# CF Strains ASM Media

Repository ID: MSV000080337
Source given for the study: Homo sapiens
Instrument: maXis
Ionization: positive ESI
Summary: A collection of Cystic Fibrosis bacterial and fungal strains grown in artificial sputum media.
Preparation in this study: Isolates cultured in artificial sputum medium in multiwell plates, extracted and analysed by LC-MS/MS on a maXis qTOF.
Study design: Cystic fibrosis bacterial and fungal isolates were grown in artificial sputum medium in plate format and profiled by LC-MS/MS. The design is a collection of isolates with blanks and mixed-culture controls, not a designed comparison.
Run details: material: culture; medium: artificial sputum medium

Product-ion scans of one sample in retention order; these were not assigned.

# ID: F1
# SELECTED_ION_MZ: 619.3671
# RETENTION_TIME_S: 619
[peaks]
* 619.367 -> 999
* 264.270 -> 715
* 540.010 -> 568
* 393.960 -> 502
* 617.589 -> 404
* 476.007 -> 393
* 574.391 -> 393
* 268.300 -> 388
* 538.035 -> 382
* 573.368 -> 366
* 282.280 -> 355
* 511.265 -> 333
* 205.162 -> 317
* 362.255 -> 317
* 567.321 -> 317
* 263.832 -> 311
* 538.418 -> 311
* 558.031 -> 306
* 252.261 -> 295
* 354.365 -> 295
* 365.988 -> 295
* 127.996 -> 289

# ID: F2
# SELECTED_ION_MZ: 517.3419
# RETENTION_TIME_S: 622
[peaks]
* 363.172 -> 999
* 307.109 -> 849
* 251.045 -> 830
* 364.175 -> 316
* 515.359 -> 206
* 308.113 -> 195
* 515.313 -> 172
* 365.177 -> 134
* 255.860 -> 123
* 419.236 -> 117
* 448.333 -> 109
* 152.161 -> 105
* 438.463 -> 99
* 162.049 -> 93
* 173.078 -> 93
* 309.812 -> 88
* 122.107 -> 86
* 253.044 -> 86
* 292.089 -> 85
* 269.304 -> 83
* 252.902 -> 81
* 133.087 -> 80

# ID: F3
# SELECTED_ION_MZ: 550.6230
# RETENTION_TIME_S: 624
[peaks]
* 550.628 -> 999
* 295.275 -> 273
* 296.261 -> 207
* 509.540 -> 180
* 122.068 -> 175
* 283.346 -> 166
* 95.091 -> 150
* 214.124 -> 146
* 487.320 -> 143
* 548.573 -> 143
* 319.203 -> 139
* 133.094 -> 134
* 166.092 -> 130
* 270.280 -> 130
* 282.313 -> 125
* 339.339 -> 125
* 492.261 -> 125
* 296.330 -> 123
* 313.281 -> 123
* 168.042 -> 121
* 534.577 -> 121
* 495.269 -> 118

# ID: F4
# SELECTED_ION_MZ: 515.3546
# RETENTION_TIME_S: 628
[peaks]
* 515.355 -> 999
* 512.556 -> 257
* 81.069 -> 186
* 330.838 -> 183
* 190.903 -> 178
* 88.073 -> 167
* 279.162 -> 167
* 306.695 -> 164
* 457.329 -> 164
* 254.288 -> 159
* 256.265 -> 153
* 460.404 -> 150
* 214.915 -> 148
* 512.595 -> 142
* 242.280 -> 131
* 337.809 -> 129
* 467.189 -> 129
* 215.904 -> 126
* 381.800 -> 126
* 217.104 -> 120
* 292.092 -> 120
* 419.244 -> 120

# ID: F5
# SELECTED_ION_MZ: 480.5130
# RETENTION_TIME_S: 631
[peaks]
* 480.519 -> 999
* 256.263 -> 257
* 427.440 -> 180
* 299.149 -> 166
* 465.523 -> 164
* 102.089 -> 162
* 228.235 -> 159
* 115.092 -> 148
* 174.113 -> 148
* 368.345 -> 146
* 257.302 -> 143
* 253.044 -> 141
* 438.267 -> 139
* 286.318 -> 134
* 204.922 -> 132
* 254.280 -> 127
* 477.584 -> 127
* 283.088 -> 125
* 398.668 -> 125
* 110.097 -> 123
* 408.451 -> 123
* 357.390 -> 118

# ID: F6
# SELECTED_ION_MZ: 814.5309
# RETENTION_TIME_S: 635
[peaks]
* 184.074 -> 999
* 814.537 -> 562
* 200.123 -> 558
* 258.164 -> 354
* 214.136 -> 318
* 87.045 -> 301
* 203.128 -> 284
* 99.079 -> 281
* 810.594 -> 242
* 229.140 -> 233
* 812.585 -> 230
* 243.166 -> 213
* 242.287 -> 206
* 287.692 -> 194
* 206.137 -> 175
* 631.413 -> 170
* 117.091 -> 162
* 417.246 -> 160
* 229.170 -> 155
* 293.211 -> 153
* 752.529 -> 153
* 262.178 -> 150

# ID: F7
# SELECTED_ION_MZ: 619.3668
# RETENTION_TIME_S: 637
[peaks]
* 619.362 -> 999
* 264.265 -> 245
* 616.591 -> 243
* 247.209 -> 235
* 558.010 -> 222
* 559.514 -> 217
* 540.000 -> 201
* 282.279 -> 173
* 526.318 -> 173
* 407.146 -> 155
* 183.070 -> 152
* 132.100 -> 145
* 225.988 -> 139
* 413.982 -> 139
* 541.035 -> 139
* 241.133 -> 134
* 255.160 -> 134
* 515.439 -> 134
* 133.089 -> 132
* 351.004 -> 126
* 617.410 -> 126
* 497.280 -> 124

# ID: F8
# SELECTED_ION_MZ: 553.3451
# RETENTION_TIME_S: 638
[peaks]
* 551.631 -> 999
* 550.624 -> 781
* 282.317 -> 407
* 551.557 -> 351
* 553.341 -> 279
* 297.293 -> 272
* 296.293 -> 270
* 295.311 -> 216
* 327.204 -> 178
* 551.586 -> 173
* 283.278 -> 164
* 299.360 -> 158
* 495.583 -> 151
* 314.281 -> 149
* 190.920 -> 142
* 512.965 -> 142
* 511.287 -> 140
* 534.560 -> 137
* 498.285 -> 133
* 256.869 -> 130
* 272.087 -> 130
* 313.324 -> 130

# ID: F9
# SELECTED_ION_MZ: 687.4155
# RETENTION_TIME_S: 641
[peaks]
* 687.414 -> 999
* 685.435 -> 201
* 459.279 -> 105
* 164.006 -> 103
* 120.966 -> 102
* 339.306 -> 100
* 654.207 -> 100
* 402.850 -> 98
* 615.772 -> 96
* 684.439 -> 96
* 537.315 -> 94
* 299.298 -> 92
* 253.095 -> 90
* 621.983 -> 87
* 167.100 -> 83
* 310.309 -> 81
* 313.198 -> 81
* 521.450 -> 81
* 433.147 -> 79
* 549.479 -> 79
* 644.482 -> 79
* 475.280 -> 78

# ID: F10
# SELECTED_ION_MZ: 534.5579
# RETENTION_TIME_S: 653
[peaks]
* 282.280 -> 999
* 299.307 -> 190
* 284.290 -> 160
* 534.559 -> 134
* 532.534 -> 108
* 271.278 -> 99
* 282.318 -> 87
* 268.301 -> 85
* 532.489 -> 85
* 175.040 -> 76
* 215.123 -> 76
* 300.296 -> 73
* 127.885 -> 69
* 531.324 -> 67
* 436.505 -> 66
* 531.396 -> 66
* 270.321 -> 62
* 475.016 -> 61
* 281.249 -> 60
* 306.323 -> 60
* 363.171 -> 59
* 110.977 -> 58

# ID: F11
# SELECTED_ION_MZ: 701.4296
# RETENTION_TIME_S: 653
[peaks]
* 701.432 -> 999
* 605.562 -> 72
* 606.558 -> 72
* 179.177 -> 66
* 582.226 -> 62
* 84.078 -> 61
* 200.122 -> 58
* 698.949 -> 57
* 110.104 -> 57
* 233.172 -> 53
* 389.270 -> 52
* 87.046 -> 51
* 115.073 -> 51
* 190.898 -> 50
* 592.356 -> 50
* 675.947 -> 50
* 695.655 -> 50
* 417.245 -> 49
* 426.229 -> 49
* 117.092 -> 48
* 510.317 -> 47
* 203.127 -> 46

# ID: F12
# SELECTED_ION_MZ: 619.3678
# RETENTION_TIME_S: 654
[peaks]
* 619.367 -> 999
* 616.581 -> 325
* 139.142 -> 276
* 224.131 -> 250
* 617.599 -> 242
* 224.852 -> 235
* 87.040 -> 231
* 222.835 -> 216
* 559.599 -> 216
* 331.132 -> 212
* 216.921 -> 208
* 450.233 -> 197
* 615.580 -> 197
* 115.077 -> 193
* 239.141 -> 193
* 282.276 -> 185
* 441.052 -> 182
* 466.494 -> 182
* 559.078 -> 178
* 611.522 -> 178
* 617.444 -> 178
* 206.894 -> 174

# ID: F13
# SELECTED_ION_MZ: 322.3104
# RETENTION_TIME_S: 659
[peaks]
* 322.310 -> 999
* 110.062 -> 316
* 97.073 -> 141
* 215.887 -> 93
* 206.920 -> 88
* 97.052 -> 82
* 178.033 -> 82
* 250.112 -> 79
* 279.156 -> 79
* 124.077 -> 77
* 213.116 -> 75
* 153.109 -> 66
* 296.146 -> 53
* 121.152 -> 51
* 166.128 -> 51
* 277.140 -> 48
* 248.139 -> 43
* 222.174 -> 40
* 217.057 -> 39

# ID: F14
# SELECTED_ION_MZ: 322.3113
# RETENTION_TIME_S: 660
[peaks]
* 322.310 -> 999
* 110.059 -> 332
* 97.052 -> 192
* 251.129 -> 107
* 124.075 -> 105
* 222.183 -> 98
* 167.129 -> 94
* 223.190 -> 94
* 214.174 -> 86
* 152.110 -> 84
* 138.094 -> 81
* 272.100 -> 77
* 176.110 -> 76
* 111.065 -> 73
* 180.177 -> 69
* 209.176 -> 56
* 319.029 -> 56
* 166.115 -> 42
* 148.111 -> 40

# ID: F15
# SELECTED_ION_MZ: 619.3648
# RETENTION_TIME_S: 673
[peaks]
* 619.368 -> 999
* 264.271 -> 433
* 573.359 -> 403
* 475.965 -> 287
* 450.997 -> 279
* 599.504 -> 270
* 96.930 -> 261
* 237.101 -> 244
* 262.249 -> 227
* 283.272 -> 227
* 477.996 -> 227
* 538.680 -> 227
* 322.179 -> 223
* 540.079 -> 219
* 172.984 -> 214
* 329.957 -> 214
* 497.289 -> 214
* 616.625 -> 214
* 243.116 -> 206
* 515.340 -> 206
* 241.236 -> 201
* 400.273 -> 201

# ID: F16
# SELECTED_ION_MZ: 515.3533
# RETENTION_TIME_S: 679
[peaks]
* 515.352 -> 999
* 270.273 -> 160
* 354.821 -> 154
* 381.795 -> 147
* 419.077 -> 147
* 243.287 -> 142
* 513.496 -> 137
* 360.682 -> 135
* 345.234 -> 133
* 283.255 -> 128
* 242.277 -> 121
* 292.768 -> 121
* 473.362 -> 115
* 90.975 -> 112
* 385.209 -> 112
* 469.293 -> 112
* 513.385 -> 110
* 513.433 -> 110
* 226.886 -> 105
* 228.740 -> 105
* 468.328 -> 105
* 207.025 -> 101

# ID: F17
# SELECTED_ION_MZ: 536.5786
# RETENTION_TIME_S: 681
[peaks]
* 536.575 -> 999
* 282.278 -> 676
* 299.304 -> 242
* 283.287 -> 218
* 534.599 -> 204
* 282.317 -> 202
* 281.294 -> 200
* 268.323 -> 157
* 285.304 -> 153
* 534.557 -> 153
* 135.002 -> 141
* 270.293 -> 141
* 254.282 -> 139
* 310.311 -> 139
* 264.265 -> 129
* 150.142 -> 119
* 268.296 -> 119
* 270.336 -> 119
* 463.810 -> 117
* 155.063 -> 113
* 233.117 -> 113
* 326.335 -> 113

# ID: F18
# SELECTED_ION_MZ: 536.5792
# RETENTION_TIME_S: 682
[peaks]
* 536.576 -> 999
* 282.278 -> 389
* 299.308 -> 306
* 283.286 -> 240
* 281.301 -> 234
* 493.554 -> 201
* 521.237 -> 129
* 310.312 -> 123
* 239.141 -> 119
* 493.254 -> 115
* 280.256 -> 111
* 359.826 -> 105
* 482.523 -> 105
* 521.600 -> 105
* 254.281 -> 103
* 115.966 -> 101
* 284.297 -> 101
* 453.804 -> 101
* 492.553 -> 99
* 318.795 -> 97
* 242.853 -> 95
* 534.564 -> 95

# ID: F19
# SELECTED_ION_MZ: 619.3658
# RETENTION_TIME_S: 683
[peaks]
* 619.364 -> 999
* 264.262 -> 213
* 540.005 -> 189
* 288.955 -> 128
* 90.973 -> 126
* 82.062 -> 120
* 185.954 -> 111
* 164.005 -> 107
* 533.333 -> 105
* 617.331 -> 104
* 264.291 -> 102
* 284.304 -> 102
* 617.388 -> 102
* 524.355 -> 100
* 593.402 -> 100
* 617.443 -> 94
* 580.342 -> 92
* 476.000 -> 91
* 223.150 -> 85
* 449.053 -> 85
* 458.057 -> 85
* 516.352 -> 85

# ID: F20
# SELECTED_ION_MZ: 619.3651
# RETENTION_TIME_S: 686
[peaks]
* 619.366 -> 999
* 328.172 -> 125
* 540.008 -> 122
* 385.189 -> 116
* 323.117 -> 104
* 264.273 -> 97
* 331.945 -> 97
* 421.244 -> 94
* 354.952 -> 90
* 200.868 -> 83
* 381.985 -> 83
* 130.154 -> 82
* 291.942 -> 82
* 560.558 -> 82
* 573.355 -> 82
* 617.375 -> 80
* 611.894 -> 75
* 617.419 -> 75
* 476.442 -> 73
* 609.993 -> 70
* 615.065 -> 70
* 617.521 -> 70

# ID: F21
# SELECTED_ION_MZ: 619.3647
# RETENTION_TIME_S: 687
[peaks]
* 619.366 -> 999
* 242.302 -> 169
* 616.618 -> 156
* 298.311 -> 145
* 617.639 -> 145
* 118.973 -> 140
* 118.097 -> 134
* 172.138 -> 127
* 412.995 -> 127
* 573.366 -> 127
* 265.277 -> 125
* 181.899 -> 120
* 452.513 -> 120
* 617.390 -> 118
* 445.097 -> 116
* 457.266 -> 116
* 565.355 -> 116
* 131.036 -> 113
* 243.895 -> 113
* 289.945 -> 113
* 242.280 -> 111
* 535.975 -> 107

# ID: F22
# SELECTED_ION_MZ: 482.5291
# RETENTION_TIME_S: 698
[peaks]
* 480.548 -> 999
* 480.516 -> 689
* 482.530 -> 677
* 219.065 -> 189
* 242.277 -> 180
* 465.529 -> 177
* 270.311 -> 170
* 256.248 -> 166
* 88.075 -> 152
* 124.119 -> 149
* 257.270 -> 142
* 256.270 -> 140
* 477.077 -> 131
* 226.255 -> 128
* 195.854 -> 124
* 314.973 -> 121
* 284.291 -> 114
* 436.493 -> 114
* 439.271 -> 114
* 63.019 -> 112
* 102.091 -> 112
* 284.324 -> 107

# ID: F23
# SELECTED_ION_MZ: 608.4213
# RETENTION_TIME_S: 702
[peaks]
* 608.421 -> 999
* 605.364 -> 157
* 606.690 -> 112
* 282.296 -> 92
* 296.337 -> 92
* 605.483 -> 87
* 113.138 -> 85
* 250.766 -> 85
* 324.366 -> 84
* 325.215 -> 84
* 299.308 -> 79
* 606.405 -> 76
* 226.955 -> 75
* 471.375 -> 71
* 606.337 -> 71
* 285.001 -> 69
* 451.233 -> 69
* 589.380 -> 69
* 176.064 -> 67
* 282.270 -> 67
* 540.611 -> 67
* 226.216 -> 65

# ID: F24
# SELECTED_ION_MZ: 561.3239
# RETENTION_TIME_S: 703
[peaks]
* 559.378 -> 999
* 559.517 -> 665
* 561.322 -> 533
* 282.280 -> 256
* 457.284 -> 201
* 328.987 -> 143
* 214.115 -> 130
* 279.229 -> 128
* 380.197 -> 126
* 227.201 -> 124
* 207.105 -> 122
* 284.302 -> 118
* 90.980 -> 115
* 168.024 -> 113
* 378.757 -> 109
* 268.293 -> 107
* 158.965 -> 105
* 348.700 -> 103
* 453.042 -> 103
* 299.298 -> 101
* 386.428 -> 99
* 522.372 -> 99

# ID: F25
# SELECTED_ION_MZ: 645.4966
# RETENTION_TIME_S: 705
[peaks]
* 608.421 -> 999
* 609.417 -> 212
* 151.091 -> 68
* 195.098 -> 68
* 643.558 -> 65
* 176.064 -> 64
* 320.949 -> 64
* 196.865 -> 62
* 474.305 -> 62
* 586.646 -> 60
* 555.286 -> 57
* 588.563 -> 56
* 608.228 -> 56
* 567.508 -> 55
* 135.004 -> 54
* 264.268 -> 54
* 379.922 -> 53
* 151.147 -> 51
* 265.209 -> 51
* 331.265 -> 50
* 586.434 -> 50
* 344.204 -> 48

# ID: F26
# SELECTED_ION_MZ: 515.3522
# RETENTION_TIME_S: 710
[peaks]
* 515.359 -> 999
* 283.264 -> 320
* 469.310 -> 169
* 257.265 -> 145
* 513.500 -> 144
* 280.859 -> 126
* 408.789 -> 122
* 336.809 -> 117
* 272.923 -> 113
* 256.261 -> 111
* 512.566 -> 111
* 103.096 -> 108
* 512.516 -> 108
* 269.264 -> 106
* 101.073 -> 97
* 318.796 -> 97
* 509.185 -> 95
* 133.085 -> 92
* 315.192 -> 92
* 255.053 -> 90
* 312.037 -> 90
* 471.789 -> 86

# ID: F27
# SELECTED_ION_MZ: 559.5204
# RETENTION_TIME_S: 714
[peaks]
* 559.519 -> 999
* 496.044 -> 183
* 517.387 -> 160
* 125.133 -> 148
* 189.120 -> 138
* 422.744 -> 130
* 189.183 -> 128
* 371.270 -> 128
* 557.383 -> 128
* 216.929 -> 123
* 288.834 -> 120
* 90.977 -> 115
* 255.066 -> 115
* 298.020 -> 115
* 334.076 -> 115
* 356.719 -> 115
* 269.817 -> 110
* 379.210 -> 110
* 500.966 -> 110
* 492.994 -> 108
* 557.495 -> 108
* 557.580 -> 105

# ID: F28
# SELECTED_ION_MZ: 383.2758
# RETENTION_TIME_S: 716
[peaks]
* 383.278 -> 999
* 87.043 -> 292
* 324.328 -> 196
* 186.901 -> 164
* 230.246 -> 162
* 241.109 -> 160
* 86.097 -> 158
* 162.054 -> 154
* 90.977 -> 151
* 237.104 -> 151
* 82.945 -> 149
* 200.128 -> 135
* 195.181 -> 133
* 111.118 -> 130
* 80.949 -> 126
* 146.078 -> 124
* 337.233 -> 124
* 213.037 -> 122
* 164.148 -> 120
* 111.038 -> 118
* 191.046 -> 118
* 189.035 -> 116

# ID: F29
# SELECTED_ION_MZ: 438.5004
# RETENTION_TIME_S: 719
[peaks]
* 438.499 -> 999
* 97.102 -> 203
* 87.046 -> 182
* 176.065 -> 161
* 243.203 -> 158
* 237.126 -> 155
* 323.150 -> 148
* 368.216 -> 134
* 162.016 -> 124
* 436.483 -> 116
* 311.006 -> 111
* 383.269 -> 108
* 245.933 -> 105
* 270.319 -> 105
* 296.332 -> 105
* 356.208 -> 103
* 184.107 -> 87
* 165.094 -> 74
* 259.076 -> 47

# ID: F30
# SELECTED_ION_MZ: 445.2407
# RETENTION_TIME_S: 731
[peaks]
* 445.242 -> 999
* 341.191 -> 290
* 399.234 -> 205
* 283.269 -> 177
* 306.671 -> 158
* 443.286 -> 151
* 110.038 -> 144
* 313.162 -> 139
* 325.689 -> 137
* 342.204 -> 132
* 283.154 -> 125
* 423.038 -> 122
* 175.954 -> 120
* 184.155 -> 118
* 175.051 -> 113
* 315.167 -> 113
* 357.188 -> 113
* 125.020 -> 111
* 311.304 -> 111
* 387.237 -> 108
* 401.236 -> 108
* 323.093 -> 106

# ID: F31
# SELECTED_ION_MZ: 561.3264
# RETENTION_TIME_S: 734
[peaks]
* 561.327 -> 999
* 559.514 -> 820
* 559.381 -> 425
* 515.337 -> 288
* 239.092 -> 160
* 101.081 -> 153
* 340.215 -> 153
* 313.325 -> 146
* 367.180 -> 146
* 558.393 -> 135
* 559.601 -> 130
* 368.995 -> 128
* 242.281 -> 126
* 559.467 -> 126
* 256.262 -> 121
* 135.003 -> 119
* 119.086 -> 112
* 162.992 -> 112
* 162.049 -> 107
* 517.551 -> 107
* 264.094 -> 105
* 358.151 -> 105

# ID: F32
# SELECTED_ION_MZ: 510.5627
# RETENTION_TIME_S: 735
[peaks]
* 508.582 -> 999
* 510.560 -> 685
* 282.284 -> 361
* 283.277 -> 256
* 492.559 -> 242
* 254.283 -> 201
* 102.094 -> 191
* 256.296 -> 177
* 284.299 -> 157
* 254.250 -> 155
* 340.069 -> 141
* 212.131 -> 137
* 256.263 -> 133
* 226.239 -> 131
* 286.311 -> 129
* 103.092 -> 125
* 258.276 -> 125
* 268.301 -> 123
* 270.277 -> 123
* 85.101 -> 121
* 470.393 -> 121
* 253.263 -> 119

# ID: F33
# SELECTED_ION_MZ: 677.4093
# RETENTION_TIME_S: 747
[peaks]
* 677.409 -> 999
* 292.304 -> 192
* 409.856 -> 185
* 537.488 -> 136
* 665.514 -> 136
* 655.939 -> 127
* 250.912 -> 124
* 284.264 -> 122
* 144.005 -> 115
* 537.524 -> 110
* 310.310 -> 108
* 403.131 -> 106
* 264.267 -> 103
* 200.860 -> 96
* 213.169 -> 96
* 584.239 -> 96
* 660.661 -> 96
* 674.585 -> 96
* 385.183 -> 94
* 564.398 -> 94
* 520.771 -> 91
* 674.844 -> 91

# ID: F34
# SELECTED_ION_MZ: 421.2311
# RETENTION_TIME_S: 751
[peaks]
* 256.259 -> 999
* 200.202 -> 856
* 421.228 -> 809
* 225.146 -> 507
* 228.237 -> 491
* 98.906 -> 444
* 146.981 -> 436
* 321.145 -> 436
* 109.105 -> 428
* 172.171 -> 412
* 417.276 -> 404
* 263.835 -> 389
* 191.109 -> 380
* 124.152 -> 373
* 88.073 -> 365
* 184.884 -> 365
* 221.053 -> 365
* 338.347 -> 365
* 102.097 -> 349
* 155.144 -> 349
* 296.258 -> 341
* 183.080 -> 333

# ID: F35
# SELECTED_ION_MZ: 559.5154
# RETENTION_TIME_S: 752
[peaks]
* 559.517 -> 999
* 328.853 -> 238
* 401.829 -> 235
* 242.283 -> 208
* 329.217 -> 208
* 160.113 -> 205
* 457.270 -> 198
* 206.916 -> 195
* 515.320 -> 192
* 556.588 -> 185
* 490.982 -> 179
* 419.244 -> 175
* 557.444 -> 172
* 273.278 -> 159
* 193.087 -> 155
* 316.987 -> 152
* 515.367 -> 152
* 299.060 -> 149
* 350.107 -> 149
* 135.117 -> 146
* 301.171 -> 146
* 268.303 -> 142

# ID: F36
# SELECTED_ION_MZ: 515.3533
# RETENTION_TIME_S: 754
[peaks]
* 515.356 -> 999
* 469.314 -> 194
* 197.208 -> 149
* 284.260 -> 139
* 136.009 -> 137
* 285.267 -> 129
* 274.272 -> 121
* 257.264 -> 119
* 228.226 -> 117
* 174.956 -> 113
* 283.256 -> 111
* 466.528 -> 111
* 252.870 -> 109
* 513.346 -> 109
* 222.972 -> 105
* 230.243 -> 105
* 301.037 -> 103
* 190.873 -> 101
* 227.171 -> 99
* 246.248 -> 99
* 340.049 -> 99
* 513.516 -> 97

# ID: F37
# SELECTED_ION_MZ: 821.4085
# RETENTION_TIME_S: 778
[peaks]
* 685.435 -> 999
* 686.433 -> 452
* 156.134 -> 164
* 687.447 -> 164
* 162.097 -> 155
* 110.095 -> 152
* 184.072 -> 139
* 157.117 -> 132
* 158.118 -> 132
* 752.542 -> 116
* 157.139 -> 114
* 186.119 -> 114
* 818.533 -> 114
* 440.180 -> 112
* 158.095 -> 110
* 607.375 -> 110
* 648.418 -> 110
* 818.468 -> 110
* 161.109 -> 105
* 203.125 -> 105
* 160.081 -> 103
* 271.111 -> 101

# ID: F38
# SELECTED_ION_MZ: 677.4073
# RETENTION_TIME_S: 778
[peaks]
* 551.328 -> 999
* 607.391 -> 958
* 495.267 -> 892
* 663.452 -> 644
* 552.328 -> 245
* 664.453 -> 179
* 608.393 -> 170
* 496.271 -> 140
* 439.203 -> 122
* 677.405 -> 111
* 495.335 -> 44
* 439.267 -> 38
* 551.419 -> 34
* 497.269 -> 27
* 608.473 -> 24
* 551.076 -> 24
* 440.242 -> 23
* 494.075 -> 23
* 117.092 -> 22
* 329.322 -> 22
* 607.919 -> 22
* 410.108 -> 21

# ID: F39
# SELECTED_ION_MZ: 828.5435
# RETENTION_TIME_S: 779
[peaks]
* 166.098 -> 999
* 167.100 -> 269
* 165.112 -> 141
* 756.545 -> 116
* 685.437 -> 97
* 168.101 -> 94
* 145.056 -> 89
* 594.322 -> 87
* 54.999 -> 86
* 148.081 -> 86
* 342.190 -> 86
* 133.083 -> 85
* 164.095 -> 79
* 163.097 -> 76
* 125.095 -> 75
* 810.656 -> 73
* 98.106 -> 72
* 166.133 -> 72
* 184.079 -> 72
* 164.128 -> 70
* 166.054 -> 70
* 124.086 -> 69

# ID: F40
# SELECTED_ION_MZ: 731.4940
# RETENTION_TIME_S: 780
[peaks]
* 686.439 -> 999
* 687.444 -> 675
* 688.445 -> 252
* 685.434 -> 110
* 728.458 -> 86
* 689.441 -> 65
* 688.602 -> 63
* 686.591 -> 61
* 686.518 -> 55
* 87.042 -> 52
* 620.651 -> 50
* 687.064 -> 45
* 729.600 -> 44
* 194.114 -> 43
* 728.655 -> 42
* 205.111 -> 42
* 607.391 -> 42
* 685.273 -> 41
* 574.735 -> 38
* 157.125 -> 37
* 315.295 -> 37
* 439.147 -> 37

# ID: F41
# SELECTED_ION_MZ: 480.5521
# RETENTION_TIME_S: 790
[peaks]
* 480.549 -> 999
* 254.290 -> 222
* 361.174 -> 135
* 216.923 -> 130
* 139.959 -> 124
* 209.228 -> 122
* 343.136 -> 116
* 284.686 -> 112
* 325.373 -> 112
* 256.289 -> 110
* 282.313 -> 104
* 286.810 -> 100
* 421.233 -> 100
* 208.883 -> 94
* 219.922 -> 94
* 275.148 -> 92
* 208.963 -> 84
* 226.255 -> 84
* 353.101 -> 82
* 270.283 -> 73
* 478.489 -> 73
* 282.280 -> 71

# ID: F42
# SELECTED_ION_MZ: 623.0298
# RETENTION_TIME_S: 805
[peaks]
* 623.036 -> 999
* 558.020 -> 808
* 540.010 -> 728
* 477.986 -> 654
* 543.962 -> 654
* 541.016 -> 635
* 246.862 -> 604
* 475.981 -> 592
* 393.974 -> 500
* 373.955 -> 444
* 560.902 -> 432
* 462.689 -> 425
* 415.972 -> 401
* 468.255 -> 401
* 477.017 -> 401
* 439.133 -> 389
* 250.930 -> 376
* 346.102 -> 370
* 205.113 -> 358
* 292.922 -> 358
* 340.009 -> 351
* 253.930 -> 345

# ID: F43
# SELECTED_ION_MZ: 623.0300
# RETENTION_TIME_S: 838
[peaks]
* 540.008 -> 999
* 623.031 -> 741
* 477.987 -> 500
* 558.021 -> 491
* 393.969 -> 423
* 475.991 -> 423
* 413.978 -> 339
* 125.990 -> 306
* 415.968 -> 286
* 457.989 -> 221
* 351.961 -> 214
* 289.951 -> 202
* 331.948 -> 190
* 313.933 -> 181
* 559.016 -> 181
* 240.184 -> 178
* 352.947 -> 178
* 227.992 -> 171
* 351.988 -> 166
* 455.985 -> 166
* 167.998 -> 164
* 204.968 -> 156
